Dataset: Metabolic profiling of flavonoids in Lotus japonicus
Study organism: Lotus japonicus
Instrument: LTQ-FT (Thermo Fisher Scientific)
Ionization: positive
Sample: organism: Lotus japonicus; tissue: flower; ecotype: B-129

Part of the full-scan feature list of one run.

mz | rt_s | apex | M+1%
696.244 | 1926 | 2.1e4 | 49
224.734 | 1926 | 4.2e3 | -
537.191 | 1928 | 1.5e4 | -
540.947 | 1928 | 1.2e4 | -
562.153 | 1930 | 2.2e4 | -
378.119 | 1930 | 2.1e4 | -
570.325 | 1930 | 1.5e4 | -
818.413 | 1930 | 9.3e3 | 80
503.080 | 1933 | 2.3e4 | -
481.090 | 1933 | 1.6e4 | -
540.172 | 1933 | 1.2e4 | -
305.143 | 1933 | 8.7e3 | -
563.345 | 1933 | 8.6e3 | -
267.236 | 1933 | 6.9e3 | -
374.892 | 1935 | 1.5e4 | 39
280.920 | 1935 | 1.0e4 | -
250.209 | 1935 | 9.6e3 | -
1121.732 | 1935 | 8.6e3 | -
405.709 | 1935 | 6.2e3 | -
224.735 | 1935 | 5.7e3 | -
1123.799 | 1935 | 5.2e3 | -
422.202 | 1938 | 3.3e4 | -
427.158 | 1938 | 2.0e4 | -
809.313 | 1938 | 1.7e4 | -
842.235 | 1938 | 1.2e4 | -
1146.754 | 1938 | 1.1e4 | 72
811.396 | 1938 | 8.2e3 | -
1102.659 | 1940 | 2.3e4 | -
378.031 | 1940 | 2.0e4 | -
1126.645 | 1940 | 1.4e4 | -
480.162 | 1940 | 1.3e4 | -
551.855 | 1940 | 1.2e4 | -
1125.612 | 1940 | 7.6e3 | -
240.084 | 1940 | 6.2e3 | -
570.827 | 1944 | 1.1e4 | -
391.284 | 1944 | 9.6e3 | -
405.462 | 1944 | 7.2e3 | -
1124.548 | 1948 | 3.9e3 | -
896.283 | 1952 | 1.1e4 | -
229.141 | 1952 | 8.7e3 | -
821.405 | 1952 | 5.7e3 | -
668.277 | 1955 | 9.6e3 | -
463.124 | 1958 | 3.2e4 | -
1111.254 | 1958 | 3.0e4 | -
946.226 | 1958 | 2.6e4 | -
487.077 | 1958 | 2.3e4 | -
272.191 | 1958 | 1.4e4 | -
550.841 | 1958 | 1.3e4 | 62
243.543 | 1958 | 1.1e4 | -
232.555 | 1958 | 1.1e4 | -
317.058 | 1958 | 9.3e3 | -
544.637 | 1958 | 8.5e3 | -
630.244 | 1960 | 3.0e4 | -
991.112 | 1960 | 2.7e4 | 56
475.585 | 1960 | 1.9e4 | -
967.157 | 1960 | 1.5e4 | -
466.094 | 1960 | 9.3e3 | -
203.094 | 1960 | 5.1e3 | -
303.050 | 1962 | 2.6e4 | -
823.329 | 1962 | 9.3e3 | -
317.065 | 1962 | 8.5e3 | -
463.087 | 1962 | 7.5e3 | -
773.214 | 1964 | 1.8e4 | -
716.269 | 1964 | 1.7e4 | -
561.858 | 1964 | 9.9e3 | -
559.354 | 1964 | 5.5e3 | -
867.214 | 1967 | 3.5e4 | 50
260.113 | 1967 | 2.3e4 | -
203.095 | 1967 | 7.0e3 | -
709.117 | 1969 | 3.1e4 | 60
857.272 | 1969 | 1.9e4 | -
304.642 | 1969 | 1.2e4 | -
207.159 | 1969 | 1.1e4 | -
225.544 | 1971 | 2.9e4 | 21
1075.259 | 1971 | 1.5e4 | -
657.166 | 1971 | 1.4e4 | -
229.141 | 1971 | 7.8e3 | -
468.582 | 1971 | 7.1e3 | -
367.237 | 1971 | 5.4e3 | -
536.228 | 1974 | 1.4e4 | -
1118.678 | 1974 | 1.0e4 | -
649.138 | 1976 | 2.5e4 | -
914.256 | 1976 | 2.3e4 | -
405.459 | 1976 | 1.3e4 | -
313.579 | 1976 | 1.1e4 | -
1121.731 | 1976 | 9.9e3 | -
559.368 | 1976 | 8.8e3 | 87
451.075 | 1976 | 8.0e3 | -
375.234 | 1976 | 6.8e3 | -
405.454 | 1976 | 6.3e3 | -
367.235 | 1976 | 6.1e3 | -
378.030 | 1979 | 2.1e4 | -
391.285 | 1979 | 8.8e3 | -
858.275 | 1979 | 7.1e3 | -
1067.228 | 1981 | 3.0e4 | -
1081.243 | 1981 | 1.8e4 | -
381.036 | 1981 | 9.1e3 | -
1183.276 | 1983 | 3.3e4 | 55
820.979 | 1983 | 1.1e4 | -
290.573 | 1986 | 3.2e4 | 53
1203.440 | 1986 | 3.2e4 | -
379.039 | 1986 | 2.1e4 | -
377.042 | 1986 | 2.1e4 | -
621.182 | 1986 | 1.8e4 | -
1189.425 | 1986 | 1.3e4 | -
475.145 | 1986 | 1.2e4 | -
598.647 | 1986 | 1.2e4 | -
1141.656 | 1986 | 1.0e4 | -
291.075 | 1986 | 8.9e3 | -
595.120 | 1986 | 8.4e3 | -
380.028 | 1986 | 8.2e3 | -
235.181 | 1988 | 3.5e4 | -
1211.257 | 1988 | 3.5e4 | 70
605.654 | 1988 | 3.1e4 | 49
727.209 | 1988 | 2.9e4 | 38
818.983 | 1988 | 2.7e4 | -
1189.325 | 1988 | 2.4e4 | 51
1201.290 | 1988 | 2.2e4 | 111
1243.244 | 1988 | 2.1e4 | -
757.219 | 1988 | 2.0e4 | -
812.991 | 1988 | 1.9e4 | -
445.134 | 1988 | 1.8e4 | -
1206.352 | 1988 | 1.7e4 | -
581.131 | 1988 | 1.7e4 | -
897.203 | 1988 | 1.3e4 | 174
605.643 | 1988 | 1.2e4 | -
224.186 | 1988 | 9.7e3 | -
405.710 | 1988 | 7.5e3 | -
1175.309 | 1990 | 3.1e4 | 65
1123.608 | 1990 | 2.5e4 | -
1194.283 | 1990 | 2.0e4 | -
1197.242 | 1990 | 1.9e4 | 60
1208.297 | 1990 | 1.8e4 | 110
595.126 | 1990 | 1.1e4 | -
1229.226 | 1990 | 9.6e3 | -
298.585 | 1990 | 9.4e3 | -
812.420 | 1990 | 8.5e3 | -
1107.495 | 1990 | 8.4e3 | -
598.637 | 1990 | 8.2e3 | -
1105.710 | 1990 | 6.5e3 | -
1204.443 | 1993 | 2.4e4 | -
607.132 | 1993 | 2.2e4 | 45
512.343 | 1993 | 2.1e4 | -
617.136 | 1993 | 2.1e4 | 24
633.122 | 1993 | 1.5e4 | -
595.131 | 1993 | 8.1e3 | -
563.337 | 1993 | 3.1e3 | -
612.820 | 1995 | 2.3e4 | -
308.574 | 1995 | 1.6e4 | -
817.989 | 1995 | 1.4e4 | -
358.087 | 1995 | 1.4e4 | -
308.571 | 1995 | 8.6e3 | -
681.293 | 1995 | 8.6e3 | -
1123.782 | 1995 | 6.4e3 | 93
582.134 | 1995 | 5.9e3 | -
536.227 | 1997 | 1.5e4 | -
607.203 | 1997 | 1.1e4 | -
562.361 | 1997 | 5.9e3 | -
405.208 | 1999 | 1.5e4 | -
642.239 | 1999 | 1.2e4 | -
1156.283 | 1999 | 7.5e3 | -
697.143 | 1999 | 3.9e3 | -
810.393 | 2002 | 1.9e4 | -
647.195 | 2002 | 9.4e3 | -
405.203 | 2002 | 8.6e3 | -
550.243 | 2002 | 8.3e3 | -
1123.539 | 2002 | 5.9e3 | -
1123.795 | 2002 | 5.3e3 | -
480.169 | 2004 | 1.2e4 | -
550.841 | 2004 | 1.1e4 | -
305.140 | 2004 | 5.1e3 | -
235.180 | 2007 | 2.8e4 | 28
294.264 | 2007 | 2.4e4 | -
287.070 | 2007 | 1.1e4 | -
1118.681 | 2007 | 9.8e3 | 86
540.947 | 2007 | 8.7e3 | -
281.171 | 2007 | 6.7e3 | -
756.303 | 2007 | 5.7e3 | -
281.173 | 2007 | 5.3e3 | -
1081.244 | 2009 | 2.9e4 | -
551.855 | 2009 | 1.4e4 | -
1146.754 | 2009 | 1.3e4 | 43
405.462 | 2009 | 8.9e3 | -
570.827 | 2009 | 5.9e3 | -
379.039 | 2012 | 2.5e4 | -
405.208 | 2012 | 1.7e4 | -
378.162 | 2012 | 8.3e3 | -
613.321 | 2014 | 1.1e4 | -
465.061 | 2014 | 6.5e3 | -
475.585 | 2016 | 2.1e4 | 48
791.104 | 2016 | 1.4e4 | -
492.063 | 2016 | 8.3e3 | -
814.966 | 2016 | 6.3e3 | -
270.141 | 2016 | 3.5e3 | -
1412.769 | 2019 | 2.9e4 | -
493.197 | 2019 | 2.2e4 | -
1413.270 | 2019 | 2.1e4 | -
679.235 | 2019 | 1.5e4 | -
967.157 | 2019 | 1.4e4 | -
317.062 | 2019 | 9.7e3 | -
224.185 | 2019 | 8.4e3 | -
243.541 | 2019 | 6.4e3 | -
993.109 | 2021 | 2.7e4 | 54
487.077 | 2021 | 2.3e4 | -
1417.254 | 2021 | 2.0e4 | -
948.143 | 2021 | 1.4e4 | 58
232.554 | 2021 | 1.3e4 | -
243.543 | 2021 | 1.1e4 | -
1431.245 | 2021 | 9.8e3 | -
474.331 | 2021 | 8.6e3 | -
491.560 | 2021 | 7.1e3 | -
992.115 | 2023 | 1.8e4 | -
474.087 | 2023 | 1.7e4 | -
317.064 | 2023 | 8.1e3 | -
294.264 | 2025 | 2.3e4 | -
304.643 | 2025 | 1.3e4 | -
625.177 | 2028 | 3.2e4 | -
1123.779 | 2030 | 8.0e3 | -
280.916 | 2030 | 7.6e3 | -
367.236 | 2030 | 6.8e3 | -
235.181 | 2032 | 3.7e4 | -
1214.315 | 2032 | 2.9e4 | -
1257.314 | 2035 | 3.6e4 | -
812.991 | 2035 | 2.8e4 | -
605.645 | 2035 | 2.3e4 | -
320.584 | 2035 | 1.9e4 | 47
298.585 | 2035 | 1.7e4 | -
1110.667 | 2035 | 1.3e4 | -
281.173 | 2035 | 8.1e3 | -
375.231 | 2035 | 6.5e3 | -
595.194 | 2037 | 2.6e4 | -
479.119 | 2037 | 1.9e4 | -
550.841 | 2037 | 1.2e4 | 75
403.771 | 2037 | 9.7e3 | 67
213.725 | 2037 | 9.6e3 | -
403.775 | 2037 | 9.5e3 | 68
1141.656 | 2037 | 8.6e3 | -
272.191 | 2037 | 8.4e3 | -
320.586 | 2039 | 3.2e4 | 22
297.589 | 2039 | 2.0e4 | 44
934.224 | 2039 | 1.6e4 | -
595.122 | 2039 | 1.4e4 | 43
641.147 | 2039 | 1.1e4 | -
595.211 | 2039 | 9.8e3 | -
297.573 | 2039 | 9.6e3 | -
814.965 | 2039 | 8.7e3 | -
595.232 | 2039 | 6.7e3 | -
1101.626 | 2039 | 6.4e3 | -
818.983 | 2041 | 3.7e4 | 33
1243.245 | 2041 | 3.7e4 | 53
1227.281 | 2041 | 2.6e4 | 59
813.244 | 2041 | 2.4e4 | -
1251.239 | 2041 | 2.1e4 | 85
378.030 | 2041 | 2.0e4 | -
615.143 | 2041 | 1.8e4 | -
1258.316 | 2041 | 1.7e4 | -
224.186 | 2041 | 1.1e4 | -
604.402 | 2041 | 8.7e3 | -
455.608 | 2041 | 8.3e3 | -
298.091 | 2041 | 7.2e3 | -
595.095 | 2041 | 6.9e3 | -
1203.439 | 2043 | 3.3e4 | 69
617.136 | 2043 | 2.0e4 | 42
606.146 | 2043 | 1.4e4 | -
911.692 | 2043 | 1.1e4 | 71
403.767 | 2043 | 1.0e4 | -
1211.223 | 2043 | 1.0e4 | 72
816.963 | 2043 | 8.2e3 | -
817.989 | 2046 | 2.4e4 | -
308.575 | 2046 | 1.8e4 | -
1208.750 | 2046 | 8.4e3 | -
1125.612 | 2046 | 7.7e3 | -
235.181 | 2048 | 3.6e4 | -
493.197 | 2048 | 2.8e4 | -
1123.607 | 2048 | 2.4e4 | -
358.087 | 2048 | 1.4e4 | -
1118.682 | 2048 | 1.2e4 | -
250.209 | 2048 | 1.1e4 | -
811.396 | 2048 | 9.7e3 | -
562.361 | 2048 | 5.8e3 | -
260.113 | 2050 | 1.9e4 | -
633.122 | 2050 | 1.9e4 | -
563.345 | 2050 | 1.0e4 | -
308.572 | 2053 | 9.1e3 | -
207.159 | 2053 | 7.1e3 | -
1241.318 | 2055 | 3.7e4 | 50
647.159 | 2057 | 1.7e4 | -
405.459 | 2057 | 1.1e4 | -
321.145 | 2057 | 8.3e3 | -
375.226 | 2057 | 6.1e3 | -
594.281 | 2057 | 4.9e3 | -
887.282 | 2059 | 2.5e4 | 53
370.612 | 2059 | 2.2e4 | 36
260.113 | 2059 | 2.1e4 | -
1107.495 | 2059 | 1.9e4 | 72
1210.304 | 2059 | 1.6e4 | -
312.589 | 2059 | 1.4e4 | -
1405.580 | 2059 | 1.1e4 | -
281.170 | 2059 | 7.8e3 | -
1124.790 | 2059 | 5.7e3 | -
235.181 | 2062 | 3.7e4 | 22
1335.383 | 2062 | 1.6e4 | 84
594.664 | 2062 | 1.2e4 | -
911.191 | 2062 | 1.1e4 | -
370.608 | 2062 | 9.9e3 | -
224.553 | 2062 | 9.7e3 | -
312.588 | 2062 | 9.6e3 | -
820.979 | 2062 | 7.6e3 | -
455.862 | 2062 | 6.4e3 | -
595.107 | 2062 | 5.8e3 | -
298.091 | 2062 | 5.4e3 | -
596.131 | 2062 | 5.0e3 | -
595.213 | 2062 | 4.7e3 | -
449.102 | 2064 | 2.7e4 | -
635.234 | 2064 | 2.1e4 | -
1189.278 | 2064 | 1.4e4 | 63
921.166 | 2064 | 1.1e4 | -
224.554 | 2064 | 1.0e4 | -
455.612 | 2064 | 7.1e3 | -
635.657 | 2066 | 1.5e4 | -
378.600 | 2066 | 1.3e4 | -
370.615 | 2066 | 1.1e4 | -
510.219 | 2069 | 2.1e4 | -
481.089 | 2069 | 1.9e4 | -
515.174 | 2069 | 1.5e4 | -
267.236 | 2069 | 8.7e3 | -
1123.779 | 2069 | 8.4e3 | -
1125.750 | 2069 | 7.3e3 | -
240.548 | 2071 | 1.8e4 | -
1151.767 | 2071 | 1.6e4 | -
405.208 | 2071 | 1.5e4 | -
405.462 | 2071 | 7.3e3 | -
481.090 | 2073 | 3.5e4 | 23
854.185 | 2073 | 3.0e4 | 63
627.156 | 2073 | 1.5e4 | -
597.145 | 2073 | 1.5e4 | -
240.550 | 2073 | 1.5e4 | -
1075.258 | 2073 | 1.1e4 | -
305.142 | 2073 | 9.1e3 | -
585.081 | 2073 | 7.2e3 | -
503.080 | 2076 | 3.4e4 | -
983.171 | 2076 | 1.7e4 | -
1123.799 | 2076 | 5.2e3 | -
720.146 | 2078 | 5.0e3 | -
810.375 | 2078 | 4.9e3 | -
1126.646 | 2081 | 1.2e4 | -
367.232 | 2081 | 6.5e3 | -
1067.228 | 2083 | 3.7e4 | 40
1181.296 | 2083 | 3.6e4 | 55
811.920 | 2083 | 2.8e4 | -
1021.223 | 2083 | 2.2e4 | -
866.203 | 2085 | 2.2e4 | -
575.644 | 2085 | 1.5e4 | -
283.078 | 2085 | 1.4e4 | -
507.212 | 2085 | 1.3e4 | -
250.209 | 2085 | 9.7e3 | -
566.140 | 2085 | 6.2e3 | -
1152.244 | 2088 | 8.2e3 | -
1124.814 | 2088 | 5.3e3 | -
281.174 | 2088 | 4.8e3 | -
1173.429 | 2090 | 2.4e4 | 77
343.082 | 2090 | 1.2e4 | -
584.631 | 2090 | 1.1e4 | -
587.126 | 2090 | 9.4e3 | 41
691.774 | 2090 | 8.0e3 | -
267.236 | 2092 | 5.1e3 | -
551.855 | 2095 | 1.3e4 | -
903.256 | 2095 | 1.3e4 | -
607.132 | 2095 | 8.8e3 | -
287.055 | 2095 | 7.0e3 | -
609.259 | 2095 | 6.2e3 | -
1197.292 | 2097 | 2.6e4 | 63
818.413 | 2097 | 1.1e4 | 68
374.902 | 2097 | 9.8e3 | -
305.581 | 2100 | 3.0e4 | 25
1243.297 | 2100 | 2.2e4 | 77
449.108 | 2100 | 2.1e4 | -
549.254 | 2100 | 2.0e4 | -
305.579 | 2100 | 1.5e4 | 48
492.244 | 2100 | 1.2e4 | -
1129.341 | 2100 | 1.1e4 | -
316.572 | 2100 | 1.0e4 | -
229.141 | 2100 | 7.4e3 | -
570.827 | 2100 | 7.2e3 | -
236.184 | 2100 | 7.0e3 | -
203.720 | 2100 | 5.3e3 | -
270.139 | 2100 | 4.9e3 | -
294.264 | 2102 | 1.9e4 | -
540.613 | 2102 | 1.4e4 | -
1219.434 | 2102 | 1.1e4 | 85
1238.341 | 2102 | 9.3e3 | -
203.722 | 2102 | 7.0e3 | -
556.260 | 2105 | 2.9e4 | -
521.223 | 2105 | 2.5e4 | -
561.216 | 2105 | 1.7e4 | -
551.340 | 2105 | 6.3e3 | -
280.923 | 2105 | 5.8e3 | -
405.459 | 2107 | 1.4e4 | -
1118.681 | 2107 | 1.1e4 | -
613.321 | 2107 | 1.1e4 | -
